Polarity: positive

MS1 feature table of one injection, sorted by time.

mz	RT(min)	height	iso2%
630.606	14.51	9.2e0	-
144.985	14.52	1.6e1	-
245.881	14.53	2.8e1	-
117.968	14.53	9.1e0	-
243.886	14.54	5.3e1	-
506.257	14.54	2.5e1	-
537.187	14.54	1.1e1	-
582.607	14.54	1.0e1	-
540.192	14.54	1.7e1	-
634.633	14.54	1.2e1	-
672.646	14.54	1.2e1	-
553.552	14.54	1.0e1	-
186.982	14.55	3.9e1	-
620.599	14.55	1.7e1	-
520.473	14.55	1.1e1	-
685.123	14.55	1.0e1	-
508.493	14.56	2.0e1	-
448.256	14.57	5.0e1	-
506.263	14.57	3.0e1	-
493.457	14.57	9.1e0	-
241.885	14.58	1.4e1	-
478.428	14.58	1.1e1	-
541.183	14.59	2.8e1	-
610.614	14.59	1.3e1	-
113.516	14.59	9.9e0	-
600.556	14.59	9.1e0	-
115.965	14.60	2.3e1	-
454.431	14.60	1.2e1	-
588.542	14.60	9.1e0	-
512.509	14.60	9.1e0	-
550.538	14.61	1.7e1	-
580.579	14.61	1.5e1	-
102.126	14.61	9.1e0	-
512.509	14.61	9.1e0	-
633.590	14.61	8.1e0	-
634.620	14.62	1.6e1	-
604.585	14.63	1.5e1	-
110.017	14.63	1.0e1	-
256.262	14.64	3.2e1	-
290.605	14.64	1.9e1	-
506.475	14.64	1.7e1	-
137.966	14.64	1.3e1	-
662.653	14.64	1.2e1	-
484.479	14.64	9.1e0	-
578.573	14.65	2.0e1	-
165.990	14.65	1.9e1	-
483.263	14.65	1.5e1	-
715.188	14.65	1.1e1	-
140.995	14.65	4.9e1	-
141.959	14.65	2.1e1	-
142.990	14.65	2.0e1	-
530.452	14.65	1.2e1	-
579.557	14.65	1.1e1	-
575.535	14.65	1.0e1	-
690.682	14.65	1.0e1	-
506.257	14.66	3.4e1	-
512.530	14.66	1.1e1	-
186.983	14.67	3.0e1	-
622.619	14.67	1.8e1	-
580.590	14.67	1.7e1	-
582.584	14.67	1.4e1	-
596.613	14.67	1.3e1	-
495.463	14.67	1.1e1	-
156.992	14.67	1.0e1	-
660.640	14.67	1.0e1	-
548.513	14.68	1.6e1	-
652.666	14.68	1.2e1	-
544.491	14.68	9.1e0	-
243.886	14.69	5.2e1	-
448.258	14.69	4.9e1	-
413.286	14.69	2.1e1	-
604.570	14.69	1.9e1	-
156.987	14.69	1.2e1	-
484.487	14.70	1.3e1	-
165.987	14.71	2.0e1	-
610.624	14.71	1.6e1	-
602.584	14.71	9.1e0	-
538.542	14.71	1.6e1	-
526.520	14.71	1.5e1	-
614.555	14.71	9.9e0	-
100.961	14.71	9.1e0	-
100.011	14.72	2.1e1	-
527.244	14.72	1.6e1	-
685.129	14.72	1.5e1	-
588.545	14.72	1.4e1	-
286.904	14.72	1.4e1	-
101.007	14.72	9.4e0	-
158.967	14.72	8.9e0	-
140.997	14.73	4.6e1	-
271.094	14.73	2.7e1	-
290.608	14.73	2.1e1	-
564.545	14.73	2.1e1	-
312.263	14.73	1.7e1	-
492.464	14.73	1.5e1	-
927.258	14.73	1.3e1	-
650.659	14.73	1.2e1	-
478.444	14.73	1.1e1	-
516.444	14.73	9.1e0	-
271.089	14.74	2.6e1	-
536.519	14.74	1.8e1	-
506.476	14.74	1.8e1	-
537.177	14.74	1.2e1	-
593.592	14.74	9.9e0	-
511.500	14.74	9.8e0	-
506.262	14.75	4.6e1	-
552.556	14.75	1.9e1	-
141.956	14.75	1.8e1	-
532.479	14.75	1.8e1	-
241.885	14.75	1.6e1	-
676.649	14.75	1.6e1	-
141.986	14.76	5.3e1	-
117.962	14.76	1.5e1	-
509.482	14.76	1.4e1	-
149.026	14.76	1.1e1	-
623.628	14.76	9.1e0	-
466.261	14.76	5.0e1	-
115.967	14.76	2.5e1	-
639.119	14.77	2.7e1	-
270.598	14.77	2.0e1	-
927.247	14.77	1.7e1	-
688.660	14.77	1.0e1	-
600.548	14.77	9.1e0	-
101.011	14.78	1.1e1	-
565.560	14.78	1.0e1	-
483.267	14.79	1.5e1	-
457.305	14.79	1.3e1	-
470.468	14.79	1.2e1	-
302.974	14.80	2.1e1	-
651.646	14.80	1.6e1	-
512.516	14.80	1.4e1	-
987.509	14.80	1.2e1	-
530.474	14.80	1.1e1	-
541.195	14.81	5.2e1	-
140.993	14.81	4.8e1	-
564.549	14.81	2.2e1	-
286.901	14.81	1.5e1	-
507.472	14.81	1.1e1	-
779.508	14.81	1.0e1	-
715.208	14.81	9.4e0	-
735.501	14.81	9.1e0	-
313.904	14.82	1.2e1	-
110.020	14.82	1.1e1	-
573.519	14.82	9.1e0	-
536.511	14.82	2.3e1	-
664.661	14.82	1.3e1	-
494.794	14.82	1.2e1	-
495.469	14.82	9.1e0	-
508.476	14.83	2.6e1	-
646.622	14.83	2.3e1	-
602.565	14.83	1.5e1	-
607.586	14.83	1.2e1	-
481.452	14.83	1.0e1	-
510.500	14.84	2.5e1	-
551.537	14.84	1.3e1	-
290.609	14.84	1.3e1	-
649.634	14.84	1.3e1	-
562.527	14.85	2.0e1	-
602.565	14.85	1.5e1	-
478.433	14.85	1.5e1	-
185.987	14.85	1.1e1	-
496.485	14.86	2.8e1	-
548.505	14.86	2.2e1	-
449.257	14.86	1.7e1	-
283.273	14.86	1.1e1	-
186.984	14.87	3.8e1	-
608.606	14.87	2.8e1	-
535.497	14.87	1.7e1	-
700.660	14.87	9.1e0	-
258.911	14.87	8.8e0	-
282.283	14.87	2.9e1	-
552.545	14.87	2.8e1	-
482.466	14.87	2.4e1	-
532.491	14.87	2.0e1	-
526.535	14.87	1.7e1	-
660.648	14.87	1.4e1	-
291.610	14.87	1.0e1	-
632.611	14.88	2.2e1	-
590.574	14.88	1.7e1	-
178.991	14.88	1.1e1	-
102.127	14.88	1.0e1	-
247.873	14.88	1.0e1	-
648.640	14.89	2.3e1	-
466.442	14.89	1.6e1	-
478.444	14.89	1.1e1	-
645.596	14.89	1.0e1	-
182.962	14.90	4.6e1	-
256.915	14.90	2.4e1	-
467.270	14.90	2.2e1	-
241.888	14.90	2.1e1	-
605.576	14.90	1.6e1	-
547.494	14.90	1.4e1	-
144.986	14.91	3.4e1	-
550.532	14.91	2.9e1	-
691.459	14.91	1.6e1	-
621.618	14.91	1.2e1	-
291.883	14.91	9.1e0	-
609.616	14.92	1.9e1	-
504.449	14.92	1.5e1	-
101.965	14.92	1.1e1	-
522.498	14.93	3.0e1	-
